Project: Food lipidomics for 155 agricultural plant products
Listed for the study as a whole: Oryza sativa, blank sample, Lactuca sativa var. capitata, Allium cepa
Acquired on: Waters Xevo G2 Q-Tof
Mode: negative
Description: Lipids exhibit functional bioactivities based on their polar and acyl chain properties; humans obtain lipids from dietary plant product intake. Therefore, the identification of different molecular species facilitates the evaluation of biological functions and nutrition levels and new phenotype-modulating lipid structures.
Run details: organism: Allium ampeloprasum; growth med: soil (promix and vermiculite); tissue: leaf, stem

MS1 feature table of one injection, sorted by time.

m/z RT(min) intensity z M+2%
670.459 12.36 4.2e2 - -
134.036 12.36 1.9e2 - -
318.716 12.37 2.8e2 - -
937.543 12.38 6.8e2 - -
106.038 12.38 2.0e2 - -
322.718 12.38 4.2e2 - -
221.842 12.38 2.3e2 - -
182.838 12.38 2.2e2 - -
148.047 12.40 2.8e2 - -
691.427 12.40 2.7e2 - -
951.539 12.41 5.8e2 - -
142.886 12.41 3.1e2 - -
324.711 12.41 1.9e2 - -
106.041 12.42 2.6e2 - -
937.520 12.42 2.0e2 - -
144.883 12.42 5.6e2 - -
672.478 12.42 5.3e2 - -
669.459 12.42 5.0e2 - -
124.056 12.43 3.3e2 - -
952.526 12.43 2.1e2 - -
320.717 12.43 5.7e2 - -
255.822 12.44 4.6e2 - -
123.055 12.44 3.4e2 - -
148.056 12.45 2.0e2 - -
187.940 12.46 2.2e2 - -
699.495 12.46 2.1e2 - -
185.911 12.46 2.0e2 - -
101.935 12.47 4.3e2 - -
142.883 12.47 2.6e2 - -
318.717 12.47 2.5e2 - -
134.034 12.47 2.8e2 - -
136.054 12.47 2.5e2 - -
938.516 12.47 2.3e2 - -
951.521 12.48 2.2e2 1 -
146.965 12.48 2.1e2 - -
130.040 12.49 2.5e2 - -
692.444 12.49 3.3e2 - -
136.048 12.49 3.0e2 - -
106.040 12.49 2.3e2 - -
261.896 12.51 3.2e2 - -
142.881 12.51 2.8e2 - -
698.476 12.51 2.4e2 - -
492.106 12.52 3.8e2 - -
693.455 12.52 7.6e2 - -
691.438 12.52 2.8e2 - -
159.979 12.53 2.4e2 - -
219.843 12.53 3.6e2 - -
320.712 12.53 3.3e2 - -
698.493 12.53 2.2e2 - -
199.801 12.53 2.9e2 - -
197.808 12.54 3.5e2 - -
696.472 12.54 5.4e2 - -
148.047 12.54 3.0e2 - -
255.825 12.54 2.5e2 - -
127.053 12.54 1.9e2 - -
124.051 12.55 3.6e2 - -
670.451 12.55 3.2e2 - -
937.538 12.56 3.1e2 - -
130.041 12.56 2.1e2 - -
322.713 12.57 5.4e2 - -
187.944 12.57 2.2e2 - -
195.808 12.57 2.9e2 - -
694.463 12.57 2.5e2 - -
159.977 12.58 2.3e2 - -
670.460 12.58 5.6e2 - -
697.485 12.59 5.6e2 - -
320.716 12.59 6.5e2 - -
106.038 12.59 2.1e2 - -
695.466 12.60 7.2e2 - -
673.473 12.60 2.7e2 - -
112.998 12.60 3.2e2 - -
146.964 12.60 3.2e2 - -
182.831 12.60 3.1e2 - -
669.451 12.62 7.8e2 - -
691.442 12.62 2.8e2 - -
181.938 12.62 2.6e2 - -
110.042 12.63 1.9e2 - -
673.471 12.63 5.6e2 - -
123.056 12.63 5.3e2 - -
201.953 12.63 2.0e2 - -
322.713 12.64 4.6e2 - -
754.431 12.64 4.3e2 - -
255.821 12.64 2.9e2 - -
670.453 12.65 2.6e2 - -
257.820 12.65 2.5e2 - -
697.483 12.66 4.4e2 - -
221.839 12.66 3.1e2 - -
698.496 12.66 2.2e2 - -
107.023 12.67 3.4e2 - -
756.442 12.67 2.3e2 - -
150.071 12.67 2.0e2 - -
182.835 12.68 4.3e2 - -
142.885 12.68 3.5e2 - -
322.719 12.68 3.1e2 - -
320.713 12.68 4.3e2 - -
136.051 12.68 2.7e2 - -
673.483 12.69 4.8e2 - -
219.837 12.69 2.2e2 - -
160.844 12.69 3.0e2 - -
109.038 12.70 7.1e2 - -
